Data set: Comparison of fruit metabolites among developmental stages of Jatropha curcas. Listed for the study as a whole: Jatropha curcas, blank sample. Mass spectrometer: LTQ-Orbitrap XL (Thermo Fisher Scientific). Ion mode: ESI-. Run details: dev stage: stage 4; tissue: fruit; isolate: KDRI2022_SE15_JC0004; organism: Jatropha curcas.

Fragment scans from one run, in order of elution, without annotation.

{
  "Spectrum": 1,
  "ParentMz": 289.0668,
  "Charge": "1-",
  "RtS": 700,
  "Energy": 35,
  "ms2": [[243.073,100]]
}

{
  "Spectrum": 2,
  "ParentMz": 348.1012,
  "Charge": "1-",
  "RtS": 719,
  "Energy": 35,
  "ms2": [[207.048,100],[304.030,77]]
}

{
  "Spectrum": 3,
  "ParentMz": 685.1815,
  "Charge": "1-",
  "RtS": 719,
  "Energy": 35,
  "ms2": [[666.988,100],[625.073,20],[521.154,14],[581.046,13],[320.982,7],[538.984,7],[344.921,6],[303.011,6],[362.987,4],[217.044,2]]
}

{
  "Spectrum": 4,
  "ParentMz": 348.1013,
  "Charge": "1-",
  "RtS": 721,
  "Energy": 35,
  "ms2": [[207.057,100],[304.042,75]]
}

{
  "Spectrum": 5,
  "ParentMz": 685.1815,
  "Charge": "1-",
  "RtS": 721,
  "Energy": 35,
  "ms2": [[666.954,100],[625.020,24],[521.052,16],[581.118,14],[539.010,8],[320.957,6],[344.912,6],[303.210,5],[363.064,4]]
}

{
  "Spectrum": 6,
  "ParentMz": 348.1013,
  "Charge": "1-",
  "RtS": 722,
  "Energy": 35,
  "ms2": [[207.143,100],[304.059,84],[195.057,4],[226.855,3]]
}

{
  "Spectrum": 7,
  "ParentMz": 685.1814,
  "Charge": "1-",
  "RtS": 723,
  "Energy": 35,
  "ms2": [[666.945,100],[624.996,24],[521.089,15],[581.160,13],[538.978,6],[303.005,6],[344.924,5],[321.022,5],[363.110,3]]
}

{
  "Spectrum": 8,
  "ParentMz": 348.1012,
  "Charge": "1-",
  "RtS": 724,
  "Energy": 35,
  "ms2": [[207.107,100],[304.081,82],[226.829,3],[194.944,3]]
}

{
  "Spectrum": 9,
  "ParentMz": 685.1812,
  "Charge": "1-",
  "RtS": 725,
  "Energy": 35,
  "ms2": [[666.894,100],[625.003,24],[521.058,16],[581.039,14],[539.039,6],[345.028,6],[321.042,6],[303.047,5],[363.068,3]]
}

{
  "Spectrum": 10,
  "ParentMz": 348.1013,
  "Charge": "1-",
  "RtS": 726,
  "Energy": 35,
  "ms2": [[207.030,100],[304.081,89],[195.050,5],[226.909,4]]
}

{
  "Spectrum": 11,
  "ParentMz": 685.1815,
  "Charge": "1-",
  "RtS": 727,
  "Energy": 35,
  "ms2": [[666.991,100],[625.075,24],[521.114,16],[581.055,13],[538.972,7],[303.060,6],[344.993,5],[320.986,5],[363.011,4]]
}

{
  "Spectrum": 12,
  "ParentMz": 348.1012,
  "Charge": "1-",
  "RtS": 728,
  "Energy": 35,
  "ms2": [[207.085,100],[304.046,85],[194.976,5]]
}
